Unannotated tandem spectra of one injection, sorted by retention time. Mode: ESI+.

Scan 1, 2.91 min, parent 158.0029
72.0815[4]
78.9976[9]
97.0080[38]
106.9923[23]
113.0600[3]
125.0026[100]
148.0180[4]

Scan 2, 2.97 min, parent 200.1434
74.0970[11]
75.1003[5]
171.1050[6]
194.9438[11]
200.1433[100]

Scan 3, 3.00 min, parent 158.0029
72.0814[4]
78.9976[9]
97.0080[37]
106.9922[22]
113.0601[4]
125.0026[100]
148.0181[4]

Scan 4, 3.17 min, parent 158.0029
72.0812[4]
78.9975[8]
97.0080[36]
106.9922[21]
113.0600[4]
125.0026[100]
148.0186[4]

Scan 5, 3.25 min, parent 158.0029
72.0813[4]
78.9975[9]
97.0080[39]
106.9922[22]
113.0599[4]
125.0026[100]
148.0187[4]

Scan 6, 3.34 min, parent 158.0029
72.0814[4]
78.9976[9]
97.0080[37]
106.9922[22]
113.0599[4]
125.0026[100]
148.0185[4]

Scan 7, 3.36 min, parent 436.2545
57.0704[11]
74.0969[100]
204.1356[6]
224.8293[17]

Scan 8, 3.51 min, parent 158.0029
72.0816[4]
78.9975[9]
97.0080[39]
106.9923[23]
113.0600[3]
125.0026[100]
148.0186[4]

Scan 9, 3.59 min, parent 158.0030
72.0812[5]
78.9975[8]
97.0080[36]
106.9922[23]
113.0598[4]
125.0026[100]
148.0189[4]

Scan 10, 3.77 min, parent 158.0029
72.0812[5]
78.9975[10]
97.0079[40]
106.9922[23]
113.0598[5]
125.0025[100]
148.0185[4]

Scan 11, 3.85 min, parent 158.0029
72.0813[4]
78.9975[10]
97.0080[38]
106.9922[23]
113.0601[5]
125.0026[100]
148.0186[5]

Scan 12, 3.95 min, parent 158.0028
72.0813[4]
78.9975[9]
97.0079[37]
106.9922[22]
113.0598[4]
125.0025[100]
148.0185[4]

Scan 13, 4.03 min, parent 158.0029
72.0814[4]
78.9975[8]
97.0079[38]
106.9922[22]
113.0599[4]
125.0026[100]
148.0179[4]

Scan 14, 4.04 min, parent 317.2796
57.0705[11]
74.0970[100]
116.9536[4]
174.8541[4]
224.8212[10]
226.0841[4]
297.0506[5]

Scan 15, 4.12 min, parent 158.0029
72.0813[5]
78.9975[8]
97.0079[37]
106.9922[24]
113.0596[4]
125.0025[100]
148.0183[4]

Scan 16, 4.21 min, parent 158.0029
72.0814[5]
78.9976[9]
97.0079[37]
106.9922[23]
113.0599[4]
125.0026[100]
148.0187[4]

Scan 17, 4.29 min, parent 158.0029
72.0814[5]
78.9975[9]
97.0080[37]
102.0917[6]
106.9922[22]
113.0597[4]
125.0026[100]
148.0184[3]

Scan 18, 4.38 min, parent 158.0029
57.0705[5]
72.0814[5]
78.9975[8]
97.0080[37]
102.0917[14]
106.9922[22]
113.0601[4]
125.0026[100]
148.0186[4]

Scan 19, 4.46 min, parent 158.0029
72.0813[5]
78.9975[8]
97.0079[33]
102.0915[5]
106.9922[24]
113.0601[4]
125.0025[100]
148.0182[4]

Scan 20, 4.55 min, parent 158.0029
72.0813[4]
78.9976[8]
97.0079[34]
102.0915[3]
106.9922[21]
113.0600[5]
125.0026[100]
148.0183[4]

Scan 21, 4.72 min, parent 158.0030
72.0814[5]
78.9976[9]
97.0080[38]
102.0919[3]
106.9922[21]
113.0600[4]
125.0026[100]
148.0186[4]

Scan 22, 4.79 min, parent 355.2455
66.0972[7]
80.8971[6]
91.0579[18]
99.9828[6]
114.0502[6]
165.0051[5]
220.7705[30]
285.0091[10]
355.2456[100]

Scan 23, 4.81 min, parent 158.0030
72.0814[5]
78.9977[8]
97.0080[36]
102.0917[2]
106.9922[23]
113.0602[5]
125.0026[100]
148.0186[5]

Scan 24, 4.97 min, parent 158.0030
72.0814[6]
78.9975[9]
97.0080[35]
102.0916[2]
106.9922[23]
113.0599[4]
125.0026[100]
148.0185[4]

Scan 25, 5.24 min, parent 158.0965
72.0814[9]
78.9975[10]
95.0495[2]
97.0080[33]
102.0915[4]
106.9922[20]
113.0602[7]
125.0026[95]
148.0184[5]
158.0964[100]

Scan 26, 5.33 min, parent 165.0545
79.0548[3]
95.0493[1]
105.0337[1]
107.0131[1]
107.0494[2]
107.0603[1]
109.0649[1]
122.0364[6]
124.0867[1]
135.0448[2]
137.0594[1]
148.0867[1]
150.0310[15]
165.0545[100]

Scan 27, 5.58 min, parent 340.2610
57.0706[14]
74.0970[100]
98.9845[48]
155.0468[4]

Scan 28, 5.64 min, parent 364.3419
57.0706[11]
74.0970[100]

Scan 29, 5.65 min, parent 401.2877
80.9483[11]
224.8556[11]
304.8540[5]
345.6747[5]
401.2873[100]

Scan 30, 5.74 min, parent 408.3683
57.0706[7]
74.0970[100]
156.1993[4]
220.0132[11]
220.0401[16]
233.1618[4]
247.2075[3]

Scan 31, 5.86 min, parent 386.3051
57.0704[9]
63.9895[5]
74.0970[100]
154.8209[6]
207.9123[5]
303.3158[8]

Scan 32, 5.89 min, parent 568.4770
57.0706[10]
74.0970[100]
154.1900[4]
175.1685[5]
224.8817[8]
312.2174[4]

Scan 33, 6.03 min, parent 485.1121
53.9002[5]
66.8910[4]
84.9913[4]
90.0962[4]
133.1006[7]
217.7793[39]
217.8058[14]
303.3439[4]
485.1123[100]

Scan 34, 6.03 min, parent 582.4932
57.0705[11]
74.0969[100]
187.2222[4]
200.8896[4]
219.0593[30]
275.2553[3]
303.3275[6]
491.2398[4]
544.0926[4]
582.4886[4]

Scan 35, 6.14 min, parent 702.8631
74.9152[6]
90.9771[72]
158.9640[59]
161.7976[6]
226.1711[6]
226.9513[100]
236.9332[6]
303.3241[17]

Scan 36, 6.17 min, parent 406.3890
53.0209[5]
57.0705[12]
74.0970[100]
142.9050[6]
160.0782[5]
197.0786[7]
233.2806[6]
303.3217[9]

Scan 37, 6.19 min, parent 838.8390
61.0603[5]
70.0939[5]
90.9770[44]
105.9348[6]
158.9640[48]
223.0746[12]
223.0972[10]
226.9509[100]
362.9275[17]
373.2085[6]
430.9130[8]

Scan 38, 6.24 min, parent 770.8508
90.9770[64]
100.0928[5]
104.1072[9]
106.0243[6]
141.1495[5]
158.9635[44]
226.9514[100]
303.3117[8]
303.3436[7]
362.9250[7]
469.0372[5]

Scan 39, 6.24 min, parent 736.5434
57.0706[11]
65.9158[5]
74.0970[100]
157.1465[6]
194.8082[6]
196.9918[6]
217.8483[83]
267.8555[7]
287.1112[6]
302.0949[6]
303.3310[15]

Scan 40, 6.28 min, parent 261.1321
70.0656[12]
135.0029[4]
136.0756[13]
177.9951[4]
224.9107[7]
261.1307[100]

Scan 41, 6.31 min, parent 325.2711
69.0706[5]
74.0386[4]
142.0216[5]
232.0506[5]
303.3305[11]
325.2710[100]

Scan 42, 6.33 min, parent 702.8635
89.0601[5]
90.9770[76]
158.9640[63]
219.2254[28]
226.9514[100]
362.9245[7]
493.6649[4]
504.1029[3]

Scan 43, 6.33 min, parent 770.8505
90.9771[61]
156.8105[3]
158.9640[58]
204.8891[3]
226.9514[100]
293.8129[3]
303.3387[4]
362.9245[10]
379.6615[3]

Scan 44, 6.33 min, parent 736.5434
57.0705[11]
65.9557[5]
74.0970[100]
135.0025[8]
303.3073[8]
303.3427[13]
439.2047[6]
495.2641[12]

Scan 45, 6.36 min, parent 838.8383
90.9771[49]
139.8318[5]
158.9641[56]
202.8505[5]
226.9514[100]
293.8366[4]
303.3326[5]
362.9242[21]
413.8172[5]
465.8295[5]
496.7101[5]

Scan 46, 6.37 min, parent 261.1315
70.0660[11]
107.0493[7]
135.0030[6]
136.0759[13]
136.1422[3]
162.9603[3]
261.1306[100]

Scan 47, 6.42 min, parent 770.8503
90.9771[59]
152.9408[5]
158.9641[57]
220.2552[5]
222.1349[14]
226.9510[100]
362.9264[8]
572.1339[5]

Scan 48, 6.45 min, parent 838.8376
90.9771[63]
104.0915[5]
158.9634[58]
197.8886[6]
217.9519[24]
217.9782[47]
226.9514[100]
294.9401[9]
303.3430[8]
312.3905[6]
362.9260[22]
396.2525[5]
436.3087[6]

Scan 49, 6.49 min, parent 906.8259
90.9770[45]
126.0243[5]
158.9642[53]
224.9162[16]
226.9512[100]
231.1302[5]
294.9386[8]
303.3338[7]
362.9251[25]
430.9117[13]
444.7990[6]

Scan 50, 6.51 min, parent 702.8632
89.0598[3]
90.9771[65]
117.9284[3]
158.9641[63]
226.9513[100]
294.9388[5]
303.3399[5]
362.9286[6]
462.5236[2]

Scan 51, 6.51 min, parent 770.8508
61.9099[3]
71.9827[3]
90.9770[66]
104.8725[3]
158.9639[52]
219.8201[3]
226.9267[4]
226.9515[100]
294.9392[4]
303.3186[6]
362.9240[7]

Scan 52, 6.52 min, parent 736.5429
57.0705[13]
74.0970[100]
224.9040[7]
224.9257[8]
338.7288[4]
495.2650[11]
551.3247[5]
649.1089[5]

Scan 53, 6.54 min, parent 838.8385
90.9772[39]
120.9041[3]
158.9641[50]
211.9086[3]
224.9089[9]
226.9512[100]
229.1927[3]
294.9372[5]
362.9249[13]
373.3546[4]
430.9130[6]
461.7264[4]
506.5808[5]
834.5488[4]

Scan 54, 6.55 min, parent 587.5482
71.0152[6]
180.9748[8]
204.0040[6]
219.8399[6]
222.0443[19]
233.2226[8]
296.3167[6]
587.5477[100]

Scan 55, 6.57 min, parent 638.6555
57.0704[7]
74.0970[38]
218.9721[55]
281.2953[31]
282.2789[95]
299.3049[30]
309.3257[27]
310.3102[100]
327.3359[19]
565.5645[11]

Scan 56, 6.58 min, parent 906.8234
65.9323[5]
90.9770[39]
128.0743[6]
158.9638[48]
210.0789[6]
217.8691[65]
226.9513[100]
303.3283[12]
338.2676[5]
362.9254[17]
430.9126[12]

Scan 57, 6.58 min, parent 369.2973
96.9223[13]
228.0048[6]
303.3234[16]
303.3609[7]
314.2335[7]
339.4187[7]
369.2982[100]

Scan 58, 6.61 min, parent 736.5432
57.0706[18]
74.0970[100]
90.9767[4]
93.8779[4]
111.9662[3]
127.0030[3]
158.9774[4]
215.1823[5]
296.9152[3]
439.1992[8]
495.2641[11]
551.3225[7]

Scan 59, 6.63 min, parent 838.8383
90.9771[45]
158.9642[37]
166.1146[4]
224.8981[7]
224.9224[7]
226.9514[100]
294.9354[4]
362.9257[14]
430.9116[4]

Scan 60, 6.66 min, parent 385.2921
91.0017[5]
113.1045[6]
218.9368[35]
218.9630[10]
223.9385[5]
303.3263[7]
385.2922[100]

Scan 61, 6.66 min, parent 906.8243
66.9585[4]
82.0359[4]
90.9771[41]
158.9641[48]
226.9513[100]
294.9370[5]
362.9261[21]
871.6672[6]

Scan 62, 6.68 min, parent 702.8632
74.0055[2]
90.9770[69]
158.9641[55]
226.9512[100]
303.3338[3]
362.9254[6]
513.3010[2]
622.4462[3]

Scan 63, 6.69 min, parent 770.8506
53.9519[2]
90.9771[60]
158.9228[2]
158.9641[61]
218.0680[30]
226.9513[100]
303.3255[6]
362.9248[9]
711.7261[3]

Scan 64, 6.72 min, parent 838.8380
61.0140[3]
89.0071[3]
90.9770[44]
151.9035[4]
153.8333[3]
158.9639[55]
226.9515[100]
287.8976[3]
303.3269[5]
362.9258[20]
430.9135[6]
459.0223[4]
613.3348[4]

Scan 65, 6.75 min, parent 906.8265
90.9771[35]
105.0535[4]
113.8486[4]
127.9101[4]
158.9640[48]
219.2173[33]
226.9512[100]
293.9914[4]
294.9372[7]
362.9260[16]
430.9165[5]
736.5736[4]
873.2040[5]

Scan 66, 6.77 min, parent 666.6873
74.0971[22]
90.9770[15]
158.9642[10]
208.8777[4]
224.9156[15]
226.9506[8]
309.3264[24]
310.3098[100]
310.7775[5]
327.3367[15]
508.2182[5]

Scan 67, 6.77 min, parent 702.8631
89.0596[2]
90.9771[71]
158.9400[2]
158.9641[63]
226.9512[100]
294.9356[3]
303.3272[6]
362.9273[4]
453.9312[2]

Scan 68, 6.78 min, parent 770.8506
86.8700[2]
90.9771[58]
153.9043[2]
158.9639[53]
164.2069[2]
221.7528[2]
226.9512[100]
226.9763[5]
294.9403[3]
303.3322[3]
362.9242[9]
625.4229[3]

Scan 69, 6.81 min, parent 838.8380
90.9771[47]
158.9640[51]
226.9514[100]
291.3521[3]
362.9246[21]
430.9124[4]

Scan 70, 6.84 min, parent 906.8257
64.9781[4]
90.9771[43]
158.9639[62]
219.1983[10]
219.2242[22]
226.9513[100]
276.7486[4]
294.9389[4]
303.3202[5]
362.9266[15]
430.9133[8]
758.7127[4]
904.3066[5]

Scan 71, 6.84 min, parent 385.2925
97.0751[5]
224.9183[12]
385.2926[100]

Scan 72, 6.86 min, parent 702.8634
90.9771[67]
158.9640[58]
226.9514[100]
303.3168[2]
337.3770[2]
340.0847[2]
362.9248[6]

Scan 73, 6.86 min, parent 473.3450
57.9952[6]
64.9778[9]
217.9571[51]
217.9844[24]
303.3119[8]
303.3441[8]
473.3447[100]

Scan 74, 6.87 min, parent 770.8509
66.0370[2]
90.9771[65]
117.0567[2]
158.9642[60]
220.2006[17]
226.9264[4]
226.9515[100]
294.9390[4]
303.3343[4]
362.9250[9]

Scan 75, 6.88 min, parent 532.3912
57.0705[10]
65.0132[4]
74.0970[100]
186.9165[5]
219.7995[9]
219.8251[28]
303.3214[6]
324.0153[4]
532.3900[22]

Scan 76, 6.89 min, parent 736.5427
57.0705[10]
74.0970[100]
98.1247[3]
162.9241[3]
303.3325[5]
383.1389[6]
439.2010[7]
495.2639[10]
551.3229[3]
607.3940[4]

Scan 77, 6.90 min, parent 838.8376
85.8740[3]
90.9771[49]
158.9640[49]
226.9513[100]
236.7769[3]
294.9386[6]
303.3269[8]
362.9265[22]
430.9110[4]
720.6003[4]

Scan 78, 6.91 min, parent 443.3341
62.0056[3]
64.9525[2]
443.3344[100]

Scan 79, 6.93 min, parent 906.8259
74.0972[3]
90.9770[44]
158.9642[47]
174.0028[3]
224.9000[5]
224.9219[6]
226.9513[100]
294.9373[4]
362.9265[23]
384.0139[4]
428.4859[3]
430.9118[8]
498.0864[3]
655.7410[3]

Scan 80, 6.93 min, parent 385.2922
176.2223[5]
303.3372[7]
370.0690[5]
385.2923[100]

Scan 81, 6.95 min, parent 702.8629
74.0966[2]
90.9770[73]
158.9640[60]
226.9512[100]
303.3337[6]
362.9244[6]

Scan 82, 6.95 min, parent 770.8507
90.9771[63]
158.9641[53]
226.9514[100]
362.9257[8]

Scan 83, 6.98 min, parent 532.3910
57.0705[13]
74.0970[100]
224.9256[9]
227.8411[5]
443.1339[5]
532.3921[30]

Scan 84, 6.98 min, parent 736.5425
57.0705[16]
74.0970[100]
91.0945[3]
226.2231[2]
303.3254[4]
383.1405[3]
439.1988[6]
495.2603[10]
551.3246[4]
720.3610[4]

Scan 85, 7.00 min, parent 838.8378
61.9027[2]
90.9771[44]
137.8434[2]
138.1506[2]
158.9640[49]
182.0811[2]
226.9511[100]
226.9764[5]
294.9382[3]
362.9269[18]
386.1266[2]
430.9104[4]

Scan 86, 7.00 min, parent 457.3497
184.8877[15]
188.0918[5]
195.1855[5]
213.8552[6]
221.2242[28]
252.8748[6]
260.1863[6]
327.0084[5]
457.3513[100]

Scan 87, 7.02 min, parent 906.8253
90.9771[49]
97.1307[3]
145.0525[3]
158.9640[54]
166.2135[4]
186.8927[3]
224.9095[6]
226.9513[100]
294.9380[6]
362.9241[18]
430.9124[9]
746.1532[3]
835.2971[4]

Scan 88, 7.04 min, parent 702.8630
90.9771[65]
158.9640[58]
226.9512[100]
226.9729[2]
362.9258[5]

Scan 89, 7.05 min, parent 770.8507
90.9771[58]
104.1072[2]
158.9640[51]
220.1887[5]
220.2161[6]
226.9513[100]
294.9381[4]
303.3362[3]
362.9262[14]

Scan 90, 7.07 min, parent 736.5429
57.0705[13]
74.0969[100]
133.8754[2]
135.0020[2]
226.9504[3]
303.3205[7]
383.1383[2]
439.1999[5]
495.2666[10]
551.3235[4]
721.1368[3]

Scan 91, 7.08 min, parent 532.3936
57.0705[9]
74.0970[100]
90.9773[5]
133.0003[7]
291.0859[6]
532.3958[29]

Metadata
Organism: Bacillus subtilis
Instrument: Q Exactive HF
Preparation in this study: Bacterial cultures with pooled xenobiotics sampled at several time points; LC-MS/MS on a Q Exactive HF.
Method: Q Exactive HF
Treatment: control (no xenobiotics)
Time: time point 2
Dataset: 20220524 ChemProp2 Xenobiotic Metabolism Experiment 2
